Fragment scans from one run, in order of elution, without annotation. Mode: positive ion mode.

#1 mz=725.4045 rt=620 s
| m/z | rel. int. |
|---|---|
| 293.331 | 3 |
| 391.137 | 4 |
| 406.445 | 3 |
| 435.256 | 11 |
| 447.219 | 9 |
| 461.231 | 8 |
| 507.274 | 15 |
| 534.262 | 29 |
| 535.270 | 100 |
| 582.794 | 4 |
| 725.406 | 95 |

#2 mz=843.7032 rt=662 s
| m/z | rel. int. |
|---|---|
| 109.101 | 6 |
| 230.140 | 5 |
| 291.289 | 5 |
| 293.210 | 13 |
| 487.318 | 6 |
| 587.464 | 15 |
| 725.276 | 6 |
| 843.707 | 100 |

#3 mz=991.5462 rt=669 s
| m/z | rel. int. |
|---|---|
| 82.879 | 6 |
| 515.494 | 7 |
| 537.226 | 100 |
| 581.216 | 15 |
| 613.239 | 8 |
| 645.269 | 73 |
| 923.568 | 70 |

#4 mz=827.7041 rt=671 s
| m/z | rel. int. |
|---|---|
| 81.070 | 3 |
| 82.002 | 4 |
| 92.893 | 3 |
| 95.086 | 9 |
| 97.101 | 4 |
| 121.101 | 4 |
| 159.941 | 4 |
| 418.335 | 4 |
| 468.343 | 5 |
| 549.488 | 11 |
| 571.469 | 12 |
| 573.478 | 5 |
| 627.666 | 4 |
| 667.295 | 4 |
| 827.711 | 100 |

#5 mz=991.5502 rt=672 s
| m/z | rel. int. |
|---|---|
| 91.904 | 6 |
| 146.111 | 4 |
| 147.140 | 4 |
| 189.867 | 4 |
| 266.040 | 5 |
| 322.811 | 4 |
| 352.294 | 4 |
| 407.041 | 4 |
| 435.170 | 4 |
| 520.673 | 5 |
| 522.207 | 5 |
| 537.226 | 100 |
| 569.252 | 8 |
| 581.216 | 10 |
| 613.241 | 9 |
| 645.267 | 61 |
| 861.895 | 5 |
| 923.565 | 55 |

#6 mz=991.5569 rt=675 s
| m/z | rel. int. |
|---|---|
| 91.902 | 6 |
| 91.907 | 8 |
| 115.886 | 5 |
| 190.083 | 4 |
| 443.113 | 5 |
| 454.384 | 5 |
| 537.227 | 100 |
| 581.221 | 15 |
| 613.243 | 9 |
| 645.269 | 75 |
| 923.570 | 66 |
| 923.743 | 10 |
| 968.077 | 6 |

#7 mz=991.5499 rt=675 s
| m/z | rel. int. |
|---|---|
| 91.904 | 11 |
| 140.885 | 5 |
| 146.122 | 5 |
| 218.052 | 5 |
| 225.783 | 6 |
| 426.299 | 7 |
| 537.227 | 100 |
| 576.952 | 6 |
| 581.215 | 18 |
| 645.269 | 73 |
| 754.401 | 6 |
| 831.738 | 7 |
| 923.571 | 61 |

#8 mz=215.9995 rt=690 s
| m/z | rel. int. |
|---|---|
| 87.977 | 100 |
| 101.060 | 2 |
| 121.101 | 5 |
| 123.081 | 5 |
| 173.989 | 59 |
| 175.034 | 3 |

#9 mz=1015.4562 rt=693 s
| m/z | rel. int. |
|---|---|
| 149.923 | 2 |
| 336.034 | 3 |
| 459.216 | 4 |
| 485.236 | 10 |
| 503.244 | 8 |
| 515.245 | 14 |
| 521.255 | 3 |
| 531.240 | 37 |
| 549.249 | 7 |
| 559.235 | 15 |
| 590.261 | 4 |
| 591.262 | 100 |
| 608.260 | 4 |
| 609.272 | 32 |
| 719.152 | 4 |
| 778.571 | 3 |
| 869.553 | 6 |
| 887.565 | 7 |

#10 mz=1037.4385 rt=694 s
| m/z | rel. int. |
|---|---|
| 79.987 | 5 |
| 91.904 | 11 |
| 225.129 | 6 |
| 233.003 | 5 |
| 291.724 | 6 |
| 402.041 | 7 |
| 417.686 | 7 |
| 511.246 | 13 |
| 537.227 | 100 |
| 555.238 | 28 |
| 569.833 | 7 |
| 581.222 | 29 |
| 587.263 | 22 |
| 613.237 | 11 |
| 631.255 | 74 |
| 755.781 | 7 |
| 909.551 | 79 |

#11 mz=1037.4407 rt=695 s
| m/z | rel. int. |
|---|---|
| 91.903 | 8 |
| 143.131 | 5 |
| 158.874 | 5 |
| 160.016 | 5 |
| 313.971 | 6 |
| 397.714 | 6 |
| 511.248 | 12 |
| 537.226 | 100 |
| 555.238 | 22 |
| 581.217 | 35 |
| 587.259 | 25 |
| 613.241 | 19 |
| 631.252 | 57 |
| 909.551 | 66 |

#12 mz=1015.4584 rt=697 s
| m/z | rel. int. |
|---|---|
| 91.903 | 4 |
| 281.042 | 2 |
| 448.988 | 3 |
| 459.221 | 4 |
| 485.232 | 14 |
| 503.246 | 13 |
| 515.245 | 14 |
| 521.250 | 4 |
| 531.240 | 52 |
| 548.236 | 4 |
| 549.249 | 9 |
| 559.234 | 21 |
| 591.261 | 100 |
| 608.261 | 8 |
| 609.273 | 30 |
| 719.150 | 3 |
| 869.555 | 10 |
| 887.566 | 10 |

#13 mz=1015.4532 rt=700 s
| m/z | rel. int. |
|---|---|
| 455.021 | 3 |
| 459.218 | 6 |
| 475.212 | 5 |
| 476.257 | 4 |
| 485.235 | 10 |
| 503.244 | 10 |
| 515.243 | 12 |
| 521.254 | 3 |
| 531.239 | 43 |
| 548.241 | 4 |
| 549.244 | 7 |
| 559.234 | 21 |
| 591.261 | 100 |
| 608.261 | 7 |
| 609.273 | 30 |
| 838.899 | 3 |
| 869.559 | 6 |
| 887.565 | 8 |

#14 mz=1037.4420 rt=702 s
| m/z | rel. int. |
|---|---|
| 91.902 | 7 |
| 91.906 | 10 |
| 139.874 | 6 |
| 482.043 | 6 |
| 494.172 | 6 |
| 511.247 | 11 |
| 522.599 | 7 |
| 537.226 | 100 |
| 555.237 | 21 |
| 569.255 | 8 |
| 581.215 | 35 |
| 587.263 | 22 |
| 613.242 | 26 |
| 631.255 | 58 |
| 909.553 | 92 |

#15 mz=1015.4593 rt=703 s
| m/z | rel. int. |
|---|---|
| 91.902 | 3 |
| 358.377 | 3 |
| 459.216 | 4 |
| 475.216 | 4 |
| 485.235 | 10 |
| 503.245 | 9 |
| 515.245 | 15 |
| 521.255 | 3 |
| 531.240 | 56 |
| 541.222 | 3 |
| 548.244 | 3 |
| 549.250 | 8 |
| 559.237 | 26 |
| 591.262 | 100 |
| 608.266 | 5 |
| 609.273 | 41 |
| 869.555 | 7 |
| 887.571 | 11 |

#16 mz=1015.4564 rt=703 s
| m/z | rel. int. |
|---|---|
| 91.905 | 4 |
| 318.300 | 3 |
| 485.235 | 9 |
| 503.246 | 8 |
| 515.245 | 15 |
| 531.240 | 38 |
| 536.242 | 3 |
| 541.226 | 4 |
| 548.245 | 3 |
| 549.249 | 8 |
| 559.236 | 18 |
| 591.261 | 100 |
| 608.262 | 9 |
| 609.272 | 35 |
| 719.143 | 3 |
| 869.561 | 7 |
| 887.573 | 9 |
| 966.522 | 3 |

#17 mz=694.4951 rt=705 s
| m/z | rel. int. |
|---|---|
| 327.078 | 9 |
| 383.141 | 20 |
| 439.204 | 47 |
| 495.266 | 100 |
| 551.329 | 55 |
| 607.392 | 54 |
| 663.455 | 39 |

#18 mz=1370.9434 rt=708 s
| m/z | rel. int. |
|---|---|
| 91.902 | 4 |
| 266.707 | 4 |
| 327.077 | 6 |
| 383.141 | 15 |
| 439.204 | 45 |
| 440.206 | 4 |
| 459.293 | 3 |
| 495.266 | 100 |
| 496.272 | 11 |
| 551.330 | 56 |
| 552.334 | 7 |
| 607.391 | 65 |
| 608.395 | 8 |
| 663.455 | 94 |
| 664.456 | 10 |
| 665.470 | 7 |
| 708.512 | 8 |
| 1137.620 | 4 |

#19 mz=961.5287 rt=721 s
| m/z | rel. int. |
|---|---|
| 122.980 | 3 |
| 171.064 | 3 |
| 188.043 | 3 |
| 410.449 | 4 |
| 522.157 | 3 |
| 525.213 | 19 |
| 547.195 | 34 |
| 579.223 | 100 |
| 597.272 | 16 |
| 623.213 | 93 |
| 623.314 | 4 |
| 651.207 | 63 |
| 682.224 | 39 |
| 810.258 | 5 |

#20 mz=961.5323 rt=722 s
| m/z | rel. int. |
|---|---|
| 91.903 | 8 |
| 525.211 | 7 |
| 547.195 | 34 |
| 579.223 | 94 |
| 597.273 | 41 |
| 598.281 | 9 |
| 611.591 | 5 |
| 623.211 | 100 |
| 651.206 | 75 |
| 682.224 | 36 |
| 685.287 | 12 |

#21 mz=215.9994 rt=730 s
| m/z | rel. int. |
|---|---|
| 87.977 | 100 |
| 99.113 | 2 |
| 111.117 | 3 |
| 121.101 | 3 |
| 123.080 | 4 |
| 134.071 | 3 |
| 173.989 | 61 |
| 175.035 | 4 |
| 214.075 | 3 |

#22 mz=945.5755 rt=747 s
| m/z | rel. int. |
|---|---|
| 81.070 | 8 |
| 88.013 | 5 |
| 108.997 | 7 |
| 197.943 | 6 |
| 561.249 | 8 |
| 577.245 | 63 |
| 609.271 | 24 |
| 637.266 | 100 |
| 653.465 | 7 |
| 669.290 | 30 |

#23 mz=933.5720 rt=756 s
| m/z | rel. int. |
|---|---|
| 91.904 | 5 |
| 97.102 | 2 |
| 147.881 | 2 |
| 267.701 | 3 |
| 289.216 | 3 |
| 350.655 | 3 |
| 505.220 | 3 |
| 521.220 | 5 |
| 531.241 | 6 |
| 549.248 | 9 |
| 561.250 | 7 |
| 577.244 | 57 |
| 595.254 | 8 |
| 605.240 | 15 |
| 623.260 | 3 |
| 637.266 | 100 |
| 654.260 | 5 |
| 655.277 | 36 |

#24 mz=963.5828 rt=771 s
| m/z | rel. int. |
|---|---|
| 91.905 | 5 |
| 131.865 | 3 |
| 293.679 | 3 |
| 308.766 | 3 |
| 543.197 | 3 |
| 555.260 | 7 |
| 565.245 | 5 |
| 566.250 | 6 |
| 567.264 | 4 |
| 583.253 | 5 |
| 597.272 | 100 |
| 598.281 | 24 |
| 625.265 | 4 |
| 627.244 | 5 |
| 653.261 | 8 |
| 685.290 | 33 |
| 876.581 | 4 |
| 963.573 | 8 |

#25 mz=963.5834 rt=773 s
| m/z | rel. int. |
|---|---|
| 86.867 | 2 |
| 91.906 | 4 |
| 154.863 | 2 |
| 295.827 | 3 |
| 539.223 | 3 |
| 549.247 | 3 |
| 555.258 | 5 |
| 566.254 | 4 |
| 583.257 | 4 |
| 597.271 | 100 |
| 598.281 | 24 |
| 625.266 | 5 |
| 627.248 | 3 |
| 653.260 | 8 |
| 685.285 | 29 |
| 931.567 | 4 |
| 963.593 | 5 |

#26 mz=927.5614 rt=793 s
| m/z | rel. int. |
|---|---|
| 86.922 | 3 |
| 95.000 | 3 |
| 157.123 | 3 |
| 160.200 | 3 |
| 427.255 | 3 |
| 555.236 | 59 |
| 573.246 | 4 |
| 589.240 | 7 |
| 599.227 | 25 |
| 617.239 | 6 |
| 631.252 | 14 |
| 649.264 | 100 |
| 732.143 | 3 |
| 927.560 | 51 |

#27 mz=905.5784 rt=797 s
| m/z | rel. int. |
|---|---|
| 477.230 | 5 |
| 491.249 | 4 |
| 493.221 | 4 |
| 503.245 | 13 |
| 504.212 | 4 |
| 506.228 | 4 |
| 521.254 | 9 |
| 531.237 | 7 |
| 533.254 | 20 |
| 549.250 | 100 |
| 559.233 | 5 |
| 565.245 | 6 |
| 566.251 | 15 |
| 577.245 | 80 |
| 608.263 | 9 |
| 609.271 | 34 |
| 625.265 | 7 |
| 626.272 | 30 |

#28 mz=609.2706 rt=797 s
| m/z | rel. int. |
|---|---|
| 125.079 | 5 |
| 200.952 | 6 |
| 459.562 | 6 |
| 491.246 | 8 |
| 503.247 | 25 |
| 524.594 | 6 |
| 531.236 | 8 |
| 533.254 | 31 |
| 549.250 | 100 |
| 577.247 | 71 |

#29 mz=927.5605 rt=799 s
| m/z | rel. int. |
|---|---|
| 512.219 | 2 |
| 531.236 | 2 |
| 555.237 | 53 |
| 573.250 | 6 |
| 589.243 | 8 |
| 599.227 | 26 |
| 605.272 | 3 |
| 617.239 | 3 |
| 631.252 | 14 |
| 649.264 | 100 |
| 927.561 | 50 |

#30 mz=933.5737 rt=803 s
| m/z | rel. int. |
|---|---|
| 91.904 | 3 |
| 97.101 | 2 |
| 481.224 | 2 |
| 495.240 | 5 |
| 509.256 | 3 |
| 525.251 | 12 |
| 526.262 | 2 |
| 535.231 | 3 |
| 539.229 | 2 |
| 563.225 | 4 |
| 567.260 | 100 |
| 568.269 | 32 |
| 595.258 | 2 |
| 623.250 | 4 |
| 637.261 | 3 |
| 655.276 | 26 |
| 846.568 | 3 |
| 933.573 | 7 |

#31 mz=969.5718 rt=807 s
| m/z | rel. int. |
|---|---|
| 91.904 | 2 |
| 524.182 | 3 |
| 525.189 | 3 |
| 540.213 | 2 |
| 583.232 | 100 |
| 627.222 | 4 |
| 659.249 | 15 |
| 691.274 | 40 |
| 969.571 | 20 |

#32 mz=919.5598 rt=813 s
| m/z | rel. int. |
|---|---|
| 91.905 | 5 |
| 184.791 | 3 |
| 271.094 | 3 |
| 346.314 | 3 |
| 361.167 | 3 |
| 481.225 | 6 |
| 521.217 | 4 |
| 525.256 | 6 |
| 539.233 | 3 |
| 553.245 | 100 |
| 554.253 | 31 |
| 581.240 | 4 |
| 582.474 | 3 |
| 609.237 | 4 |
| 641.262 | 31 |
| 811.231 | 3 |
| 832.548 | 4 |
| 919.562 | 5 |

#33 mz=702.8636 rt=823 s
| m/z | rel. int. |
|---|---|
| 90.977 | 35 |
| 158.964 | 47 |
| 226.952 | 100 |
| 294.939 | 6 |
| 362.927 | 20 |
| 430.915 | 5 |

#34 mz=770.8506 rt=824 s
| m/z | rel. int. |
|---|---|
| 90.977 | 35 |
| 158.964 | 42 |
| 226.952 | 100 |
| 294.939 | 5 |
| 362.927 | 24 |
| 430.914 | 13 |

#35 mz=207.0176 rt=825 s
| m/z | rel. int. |
|---|---|
| 115.964 | 100 |
| 116.972 | 7 |
| 133.975 | 32 |
| 156.991 | 8 |
| 165.114 | 3 |
| 165.991 | 8 |
| 184.002 | 14 |
| 207.018 | 2 |

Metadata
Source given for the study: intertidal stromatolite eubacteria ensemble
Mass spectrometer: Q Exactive
Preparation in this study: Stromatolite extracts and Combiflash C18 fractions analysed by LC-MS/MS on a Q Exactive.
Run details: setting: intertidal pool
Project: South African Stromatolites 03/18 Scoenmakerskop
MassIVE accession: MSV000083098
